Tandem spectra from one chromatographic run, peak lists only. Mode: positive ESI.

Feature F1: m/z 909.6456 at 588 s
 mass/charge            I
     99.0852           14
    161.1146           16
    227.2498           17
    282.0141           14
    283.0132           16
    385.3629           18
    386.3636           23
    459.2773           16
    460.2918           13
    494.5555           18
    635.3734           13
    905.7083           17
    906.0592           15
    909.6528          100

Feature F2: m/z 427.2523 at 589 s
 mass/charge            I
    164.9853           77
    166.9848           39
    179.0014           99
    180.9807           46
    181.9811           32
    194.9954          100
    197.0111           74
    210.9901           74
    213.0060           60
    214.9866           80
    229.0009           58
    247.0631           65
    281.0722           31
    427.2509           35

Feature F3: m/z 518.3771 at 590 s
 mass/charge            I
     81.0678           61
    305.1259           57
    355.0782           46
    361.1955          100
    362.1977           43
    382.3342           54
    417.2560           85
    418.2583           43
    469.3087           46
    473.3106           70
    483.3300           50
    497.3358           49
    515.3491           46
    516.3427           74

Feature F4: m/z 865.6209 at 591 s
 mass/charge            I
    110.1042           10
    135.1159            8
    197.2400            9
    221.1370            9
    222.1455            8
    244.7788            9
    283.1971            8
    417.3641            8
    495.3063            7
    593.3661            9
    737.0416            7
    790.7375            7
    862.6695           11
    865.6199          100

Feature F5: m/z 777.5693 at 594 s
 mass/charge            I
     87.0446            4
    117.0901            9
    125.1337            5
    133.0837            6
    175.1315            6
    177.1147            4
    204.1516            4
    233.1723            6
    247.1201            6
    251.1266            4
    331.2095            5
    371.2525            4
    465.3423            4
    777.5692          100

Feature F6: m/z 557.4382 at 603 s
 mass/charge            I
     80.9478            5
     99.1148            4
    107.9621            4
    165.0568            5
    177.1110            5
    218.1227            4
    241.0702            4
    254.1470            4
    347.2146            4
    365.2254            4
    499.3323            5
    501.4266            6
    511.3570            4
    557.4392          100

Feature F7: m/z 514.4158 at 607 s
 mass/charge            I
    167.1423           13
    192.0403           14
    215.8447           12
    226.2560           12
    232.0848           12
    256.2580           14
    257.2622           13
    283.2655           13
    302.8105           12
    336.8065           22
    365.3281           13
    383.8047           13
    512.3152           12
    514.4158          100

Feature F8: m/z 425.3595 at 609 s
 mass/charge            I
     98.9783            9
    131.0092           12
    134.9980           10
    140.0845           10
    141.9211           10
    156.1375           10
    172.0581           11
    254.2833           11
    287.1749           10
    341.3207            9
    349.1656            9
    380.4239           10
    423.0974            9
    425.3607          100

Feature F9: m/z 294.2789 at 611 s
 mass/charge            I
     97.0547           10
    110.0617           11
    111.0658           10
    124.0770            9
    124.1172           10
    140.1129            8
    166.1286           12
    172.0870           14
    216.0899            9
    217.0553            8
    259.1147           12
    262.1409            8
    266.2474           11
    294.2818          100

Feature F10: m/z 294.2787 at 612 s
 mass/charge            I
     97.0495           23
    110.0587           42
    124.0763           10
    152.1102           10
    154.0753           14
    177.0930            7
    198.0869           15
    213.1169            7
    223.0768           17
    254.2865            9
    257.1092           15
    279.1340           12
    280.2676           11
    294.2783          100

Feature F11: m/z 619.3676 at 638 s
 mass/charge            I
    206.9149           16
    277.1517           16
    410.1994           13
    415.1663           15
    434.0026           15
    540.0120           40
    559.5191           25
    560.5074           13
    579.3452           15
    616.5772           19
    617.4142           14
    617.4625           14
    617.5801           20
    619.3736          100

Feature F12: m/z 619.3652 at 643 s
 mass/charge            I
    157.0905           30
    169.0470           18
    183.0575           25
    219.0722           24
    264.2697           18
    300.8147           24
    314.1994           22
    370.8929           23
    501.3071           20
    540.0163           24
    558.0226           18
    559.5245           27
    616.5866           37
    619.3647          100

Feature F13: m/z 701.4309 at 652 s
 mass/charge            I
     80.9515            5
    117.0909            5
    120.0825            4
    157.1215            7
    166.1262            4
    175.1410            4
    198.8683            4
    200.9482            4
    275.0905            4
    318.9954            4
    476.2936            4
    543.4185            4
    698.4571            7
    701.4297          100

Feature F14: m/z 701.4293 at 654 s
 mass/charge            I
    117.0972            7
    157.1176            6
    175.1486            6
    184.8879            9
    242.2877            7
    265.2720            6
    267.2668            6
    288.9359            6
    394.7504            6
    497.0117            6
    656.4950            6
    698.9681            7
    699.4965            8
    701.4274          100

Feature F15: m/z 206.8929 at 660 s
 mass/charge            I
     72.0733           16
     80.9531           14
     92.0553           12
    106.0702           17
    107.0449           15
    110.0561           13
    124.0867           29
    125.0712           13
    134.0734           13
    148.0902           41
    150.0648          100
    151.0625           15
    163.0986           11
    166.0986           10

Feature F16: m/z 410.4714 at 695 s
 mass/charge            I
     99.0633            6
    186.2202            9
    189.0411           10
    201.2016           10
    206.1263            8
    216.9147            8
    242.2877            9
    256.2616            8
    264.2628            9
    372.1661            8
    396.1775            9
    408.2767            9
    408.4093           11
    410.4701          100

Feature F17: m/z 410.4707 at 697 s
 mass/charge            I
     85.1037           23
    116.1096            9
    172.1622            8
    177.0873            8
    245.0739            8
    249.0482            8
    271.3146            8
    305.2812            9
    337.3289           10
    341.2101            8
    343.2289            9
    364.8222            9
    408.4109            8
    410.4708          100

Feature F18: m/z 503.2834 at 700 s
 mass/charge            I
     84.0898           19
    132.9916           12
    186.8936           10
    231.0865           15
    288.9429           14
    358.2653           13
    412.8687           11
    428.9236           12
    457.2741           17
    460.2790           11
    475.4391           14
    491.2765           12
    501.5269           13
    503.2809          100

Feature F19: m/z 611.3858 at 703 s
 mass/charge            I
    102.0934           10
    123.1225           13
    203.1289           14
    229.2404           11
    234.1716           13
    252.9154           11
    252.9660           11
    261.1758           13
    273.1086           10
    372.8314           13
    594.0673           14
    608.4203           72
    609.3375           68
    609.4187          100

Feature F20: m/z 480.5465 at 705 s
 mass/charge            I
    151.1504           15
    161.0135           13
    176.0636           14
    184.8905           16
    226.2467           15
    226.9529           15
    252.2774           13
    254.2863           17
    254.9841           13
    276.0205           14
    306.1639           14
    337.1686           14
    464.5153           16
    480.5511          100

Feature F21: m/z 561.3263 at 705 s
 mass/charge            I
    107.9703           10
    131.0864           10
    158.9668           11
    211.2114           12
    215.0362           14
    286.8884           10
    432.3510           13
    487.4458           11
    515.3140           47
    559.3361           16
    559.3828           69
    559.5142          100
    559.5577           22
    561.3232           91

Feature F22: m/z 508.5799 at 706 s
 mass/charge            I
    135.0015           14
    228.1073           14
    240.9866           18
    256.2625           32
    274.9186           14
    283.2552           18
    324.3354           14
    354.8228           19
    356.3860           14
    388.1860           14
    426.8014           15
    469.3779           27
    492.5544           15
    508.5804          100

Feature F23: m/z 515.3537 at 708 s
 mass/charge            I
    102.0890           18
    134.9990           20
    206.8993           20
    255.0687           17
    256.2594           22
    261.2423           15
    274.2752           22
    285.2687           18
    336.8058           16
    351.2581           15
    427.2545           16
    446.9869           16
    513.4016           16
    515.3514          100

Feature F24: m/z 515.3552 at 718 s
 mass/charge            I
    101.0579           20
    184.8910           17
    228.2340           15
    229.2382           15
    256.2653           43
    257.2788           15
    263.1465           18
    283.2654           24
    284.2690           24
    336.8083           15
    380.0021           19
    381.7945           18
    469.3523           17
    515.3533          100

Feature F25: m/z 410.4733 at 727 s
 mass/charge            I
    176.0710           13
    184.0676           10
    186.1853           11
    186.2179            9
    216.9182           11
    234.7943           11
    235.2178           11
    250.1774           15
    266.0988           10
    270.3114           13
    323.1024           11
    365.1996           11
    383.1163           10
    410.4716          100

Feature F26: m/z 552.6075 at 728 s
 mass/charge            I
    112.8961           14
    203.8954           17
    226.2534           17
    254.2817           39
    261.2218           14
    267.2805           15
    270.2722           15
    282.3144           36
    412.1912           16
    453.3208           17
    465.5447           17
    507.5714           22
    520.5856           16
    550.6310          100

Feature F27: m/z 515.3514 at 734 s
 mass/charge            I
    208.1318           11
    217.0934           14
    228.2366            9
    242.8450           11
    256.2633           15
    283.2637           12
    318.7928           16
    339.3808           10
    397.8014           12
    427.7962           10
    453.7895           10
    472.3060           10
    513.4963           10
    515.3527          100

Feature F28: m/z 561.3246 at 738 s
 mass/charge            I
    132.1521           11
    175.0441           11
    184.8887           11
    282.2922           12
    299.9610           12
    325.1070           13
    325.1321           11
    365.0140           11
    469.3144           13
    470.3140           12
    537.3573           11
    559.3798          100
    559.5196           73
    561.3272           30

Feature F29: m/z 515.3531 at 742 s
 mass/charge            I
    149.0244           12
    177.1086           12
    194.9850           14
    242.8448           12
    245.0678           15
    256.2617           16
    257.2639           14
    274.9218           14
    282.3109           11
    330.1716           12
    372.9698           13
    399.2454           15
    469.3027           19
    515.3539          100

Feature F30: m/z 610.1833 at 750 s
 mass/charge            I
    149.0446           27
    222.0815           41
    239.0940           85
    240.0888           30
    267.0057           39
    281.0541           43
    285.0106           60
    299.0605           93
    344.9789           29
    355.0690          100
    356.0709           83
    357.0706           55
    400.9864           31
    415.0391           48

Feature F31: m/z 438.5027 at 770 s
 mass/charge            I
     90.9772           11
    107.9663           10
    133.9308           10
    140.1082           11
    174.9935           10
    181.9455           12
    184.9880           10
    205.1144           10
    213.0152           12
    214.2514           11
    243.2879           10
    274.9749            9
    340.3153           10
    438.5014          100

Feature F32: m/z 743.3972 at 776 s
 mass/charge            I
     80.9461           14
     84.0825           15
    175.1304           14
    203.1365           19
    242.2849           14
    261.1636           16
    495.2655           19
    607.3915           15
    607.4238           18
    663.4566           21
    685.2651           17
    685.4343          100
    686.4334           41
    725.7313           13

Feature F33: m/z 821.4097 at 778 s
 mass/charge            I
    115.0754           11
    154.1246           10
    156.1384           10
    158.0285           10
    158.0970           18
    163.0962           12
    229.1445           13
    339.1648           13
    530.0536           11
    685.3478           13
    685.4364          100
    686.4340           58
    687.4440           25
    718.2423           10

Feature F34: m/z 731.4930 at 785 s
 mass/charge            I
    156.9834            9
    193.0915            9
    379.9943           11
    551.3250           10
    685.4320           16
    686.4389          100
    686.5499           13
    686.8903           10
    687.4423           57
    688.4384           24
    689.0227           10
    689.4624           15
    728.4691           11
    728.9968           10

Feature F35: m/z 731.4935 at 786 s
 mass/charge            I
    117.0946           10
    191.1325            9
    203.1295            9
    206.0952            8
    216.9285           12
    244.8444            9
    261.1766            8
    357.7804            8
    376.8620           10
    673.5507            8
    685.4094            9
    686.4402          100
    687.4437           63
    688.4440           22

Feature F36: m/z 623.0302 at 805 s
 mass/charge            I
    227.9846           38
    331.9625           33
    334.7280           30
    413.9804           39
    443.6966           42
    455.9921           34
    475.9915           36
    481.7186           31
    488.7772           34
    540.0060           80
    541.0098           53
    558.0174           68
    558.1083           30
    623.0294          100

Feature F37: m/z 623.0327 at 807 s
 mass/charge            I
    130.1076           23
    164.9651           34
    171.8576           23
    234.9311           21
    310.8644           21
    330.0025           22
    355.9553           25
    415.0002           23
    455.9923           41
    477.9892           61
    490.9904           22
    540.0023          100
    558.0251           34
    623.0272           72

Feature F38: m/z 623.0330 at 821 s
 mass/charge            I
     85.0513           31
    167.9991           32
    333.9581           36
    391.9711           33
    393.9649           46
    413.9734           29
    416.7146           29
    455.9806           51
    457.9792           29
    475.9949           68
    477.9900           42
    540.0104          100
    558.0101           33
    623.0270           72

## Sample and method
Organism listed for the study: Homo sapiens
Mass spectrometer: maXis
Preparation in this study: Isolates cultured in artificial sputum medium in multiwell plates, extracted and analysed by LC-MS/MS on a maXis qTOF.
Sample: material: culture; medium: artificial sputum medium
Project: CF Strains ASM Media
Repository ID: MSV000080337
